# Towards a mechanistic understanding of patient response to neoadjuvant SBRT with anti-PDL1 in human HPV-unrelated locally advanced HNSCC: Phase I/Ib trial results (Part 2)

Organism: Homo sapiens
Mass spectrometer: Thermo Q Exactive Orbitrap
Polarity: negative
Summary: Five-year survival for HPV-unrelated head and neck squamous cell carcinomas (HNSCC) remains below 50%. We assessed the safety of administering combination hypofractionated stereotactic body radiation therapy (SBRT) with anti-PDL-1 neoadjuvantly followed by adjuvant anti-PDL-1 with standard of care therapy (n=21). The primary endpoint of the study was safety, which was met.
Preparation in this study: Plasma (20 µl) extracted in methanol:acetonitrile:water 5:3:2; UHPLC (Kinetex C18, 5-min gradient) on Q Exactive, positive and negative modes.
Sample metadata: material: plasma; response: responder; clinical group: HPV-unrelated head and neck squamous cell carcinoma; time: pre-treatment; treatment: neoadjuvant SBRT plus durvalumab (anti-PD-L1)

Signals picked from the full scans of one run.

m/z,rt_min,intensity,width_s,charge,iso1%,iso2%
247.093,0.60,3.3e6,3,1,10,-
135.029,0.60,2.2e6,3,1,5,-
289.068,0.60,1.7e6,3,-,-,-
174.040,0.60,1.6e6,3,-,-,-
605.142,0.60,1.6e6,3,1,35,17
164.509,0.60,1.5e6,3,-,-,-
329.532,0.60,1.4e6,2,-,-,-
333.023,0.60,1.4e6,3,1,19,-
111.007,0.60,1.3e6,2,-,-,-
951.158,0.60,1.1e6,3,1,37,-
112.936,0.60,9.4e5,2,-,-,-
352.997,0.60,8.2e5,2,-,-,-
149.008,0.60,7.8e5,2,-,-,-
268.055,0.60,7.5e5,2,-,-,-
166.509,0.60,7.4e5,2,-,-,-
98.954,0.60,7.3e5,2,-,-,-
405.028,0.60,6.7e5,2,-,-,-
254.993,0.60,6.5e5,2,-,-,-
238.834,0.60,6.3e5,3,-,-,-
354.993,0.60,4.2e5,2,-,-,-
257.021,0.60,4.1e5,3,-,-,-
183.516,0.60,3.7e5,2,-,-,-
240.042,0.60,3.6e5,2,-,-,-
228.990,0.60,3.2e5,2,-,-,-
212.958,0.60,3.1e5,2,-,-,-
311.037,0.60,3.0e5,2,-,-,-
269.009,0.60,2.8e5,2,-,-,-
160.024,0.60,2.3e5,3,-,-,-
72.992,0.60,2.2e5,5,-,-,-
581.158,0.60,2.1e5,3,-,-,-
202.003,0.60,2.0e5,3,-,-,-
283.043,0.60,1.9e5,2,-,-,-
387.035,0.60,1.8e5,3,-,-,-
217.015,0.60,1.8e5,4,-,-,-
215.067,0.61,1.2e7,2,1,7,-
621.121,0.61,5.1e6,4,1,26,-
133.013,0.61,3.1e6,2,-,-,-
659.068,0.61,1.9e6,2,1,27,-
643.090,0.61,1.2e6,2,1,37,31
494.049,0.61,9.6e5,2,2,39,-
101.023,0.61,6.8e5,2,-,-,-
207.014,0.61,5.8e5,3,-,-,-
184.985,0.61,5.6e5,2,-,-,-
175.994,0.61,4.4e5,2,-,-,-
85.028,0.61,3.6e5,2,-,-,-
356.993,0.61,3.5e5,3,-,-,-
486.059,0.61,3.2e5,2,-,-,-
327.015,0.61,3.0e5,2,-,-,-
130.031,0.61,2.9e5,2,-,-,-
477.075,0.61,2.7e5,2,-,-,-
115.002,0.61,2.4e5,2,-,-,-
361.020,0.61,2.1e5,2,-,-,-
88.986,0.61,1.9e5,3,-,-,-
173.008,0.61,1.3e6,2,-,-,-
545.104,0.61,1.9e5,1,-,-,-
389.060,0.62,2.1e6,1,-,-,-
427.008,0.62,2.0e6,1,-,-,-
134.893,0.62,2.0e6,2,-,-,-
136.890,0.62,5.9e5,1,-,-,-
274.105,0.62,4.5e5,2,-,-,-
153.867,0.62,2.3e5,1,-,-,-
146.045,0.62,5.1e6,2,1,5,-
132.029,0.62,2.8e6,3,1,5,-
351.012,0.62,1.8e6,1,-,-,-
195.050,0.62,8.0e5,2,-,-,-
165.039,0.62,7.8e5,2,-,-,-
203.067,0.62,5.5e5,1,-,-,-
368.985,0.62,2.5e5,2,-,-,-
96.968,0.63,2.4e7,2,-,-,-
132.945,0.63,4.7e6,1,-,-,-
78.958,0.63,3.5e6,2,-,-,-
313.065,0.63,3.3e6,1,-,-,-
154.927,0.63,3.0e6,1,-,-,-
134.942,0.63,1.7e6,1,-,-,-
212.886,0.63,1.1e6,1,-,-,-
156.924,0.63,9.8e5,1,-,-,-
335.047,0.63,9.1e5,1,-,-,-
196.842,0.63,7.1e5,2,-,-,-
239.016,0.63,6.2e5,3,-,-,-
198.839,0.63,4.9e5,2,-,-,-
199.969,0.63,4.5e5,2,-,-,-
296.038,0.63,3.7e5,1,-,-,-
105.018,0.63,2.4e5,2,-,-,-
92.926,0.64,5.8e7,2,-,-,-
94.924,0.64,4.0e7,2,-,-,-
268.801,0.64,1.1e7,1,-,-,-
270.798,0.64,6.9e6,1,-,-,-
266.804,0.64,6.7e6,1,-,-,-
96.921,0.64,6.6e6,2,-,-,-
150.886,0.64,5.5e6,1,-,-,-
152.883,0.64,5.5e6,1,-,-,-
288.778,0.64,4.6e6,2,-,-,-
210.842,0.64,3.7e6,1,-,-,-
208.845,0.64,2.7e6,2,-,-,-
326.760,0.64,2.5e6,1,-,-,-
272.795,0.64,2.2e6,1,-,-,-
286.772,0.64,2.2e6,1,-,-,-
328.757,0.64,1.9e6,1,-,-,-
154.880,0.64,1.8e6,1,-,-,-
212.839,0.64,1.5e6,1,-,-,-
290.775,0.64,1.5e6,2,-,-,-
130.888,0.64,6.0e5,1,-,-,-
128.891,0.64,5.0e5,1,-,-,-
166.859,0.64,4.9e5,1,-,-,-
234.868,0.64,4.7e5,1,-,-,-
272.843,0.64,4.5e5,1,-,-,-
236.865,0.64,2.6e5,1,-,-,-
292.828,0.64,1.9e5,1,-,-,-
379.971,0.64,1.9e5,1,-,-,-
187.876,0.64,1.9e5,2,-,-,-
343.995,0.64,1.3e7,2,1,10,2
108.901,0.64,3.6e6,1,-,-,-
284.775,0.64,3.3e6,1,-,-,-
110.898,0.64,2.5e6,1,-,-,-
282.778,0.64,1.9e6,1,-,-,-
278.830,0.64,1.2e6,1,-,-,-
276.833,0.64,8.3e5,1,-,-,-
341.999,0.64,7.1e5,2,-,-,-
226.816,0.64,6.7e5,1,-,-,-
280.827,0.64,5.8e5,1,-,-,-
138.874,0.64,5.6e5,1,-,-,-
224.819,0.64,5.3e5,1,-,-,-
168.857,0.64,4.8e5,1,-,-,-
136.876,0.64,4.7e5,1,-,-,-
401.954,0.64,2.5e5,2,-,-,-
89.023,0.65,1.0e8,2,1,3,1
146.982,0.65,1.7e7,1,-,-,-
201.037,0.65,1.1e7,1,-,-,-
148.979,0.65,5.6e6,1,-,-,-
80.915,0.65,5.1e6,1,-,-,-
78.917,0.65,4.9e6,1,-,-,-
218.874,0.65,6.6e5,2,-,-,-
220.871,0.65,5.6e5,2,-,-,-
300.877,0.65,5.5e5,1,-,-,-
160.914,0.65,5.3e5,1,-,-,-
242.918,0.65,5.3e5,2,-,-,-
302.874,0.65,5.1e5,1,-,-,-
228.902,0.65,4.7e5,1,-,-,-
162.956,0.65,4.0e5,1,-,-,-
232.889,0.65,4.0e5,1,-,-,-
314.893,0.65,3.7e5,1,-,-,-
174.930,0.65,3.5e5,2,-,-,-
316.890,0.65,3.5e5,1,-,-,-
162.911,0.65,2.9e5,2,-,-,-
230.899,0.65,2.2e5,1,-,-,-
176.927,0.65,2.1e5,1,-,-,-
116.971,0.65,1.3e7,2,1,2,34
102.955,0.65,1.0e7,2,1,1,34
171.026,0.65,6.8e6,2,1,5,-
157.011,0.65,5.7e6,1,-,-,-
269.088,0.65,5.1e6,1,1,10,-
128.034,0.65,1.9e6,2,1,4,-
203.020,0.65,1.6e6,1,-,-,-
198.975,0.65,8.0e5,2,-,-,-
184.959,0.65,6.3e5,2,-,-,-
324.922,0.65,5.8e5,1,-,-,-
256.934,0.65,4.9e5,1,-,-,-
205.017,0.65,4.7e5,1,-,-,-
176.009,0.65,4.0e5,1,-,-,-
244.915,0.65,3.9e5,2,-,-,-
326.919,0.65,3.8e5,1,-,-,-
145.998,0.65,3.4e5,1,-,-,-
310.906,0.65,3.2e5,1,-,-,-
260.980,0.65,2.6e5,2,-,-,-
320.935,0.65,2.6e5,2,-,-,-
307.002,0.65,2.6e5,1,-,-,-
186.956,0.65,2.2e5,1,-,-,-
116.034,0.65,2.1e5,2,-,-,-
254.944,0.65,2.0e5,1,-,-,-
125.034,0.65,1.8e5,4,-,-,-
141.016,0.66,3.3e7,5,1,4,1
215.032,0.66,2.5e7,1,1,7,33
145.061,0.66,1.2e7,2,1,5,-
87.007,0.66,8.7e6,1,1,3,-
118.050,0.66,1.6e6,2,-,-,-
88.039,0.66,1.5e6,2,-,-,-
213.049,0.66,1.2e6,2,-,-,-
266.963,0.66,1.1e6,2,-,-,-
280.979,0.66,9.7e5,1,-,-,-
124.006,0.66,7.9e5,2,-,-,-
348.966,0.66,7.7e5,1,-,-,-
213.017,0.66,7.3e5,1,-,-,-
221.066,0.66,6.8e5,1,-,-,-
170.042,0.66,6.4e5,1,-,-,-
74.023,0.66,6.4e5,2,-,-,-
252.947,0.66,5.7e5,2,-,-,-
334.950,0.66,5.7e5,1,-,-,-
253.030,0.66,5.6e5,1,-,-,-
362.982,0.66,5.5e5,1,-,-,-
156.027,0.66,5.4e5,2,-,-,-
335.034,0.66,5.3e5,1,-,-,-
200.053,0.66,5.0e5,2,-,-,-
169.011,0.66,4.9e5,1,-,-,-
364.940,0.66,4.5e5,1,-,-,-
321.018,0.66,4.4e5,1,-,-,-
325.125,0.66,4.4e5,2,-,-,-
186.038,0.66,4.3e5,2,-,-,-
267.072,0.66,4.0e5,1,-,-,-
378.956,0.66,3.8e5,1,-,-,-
154.995,0.66,3.3e5,1,-,-,-
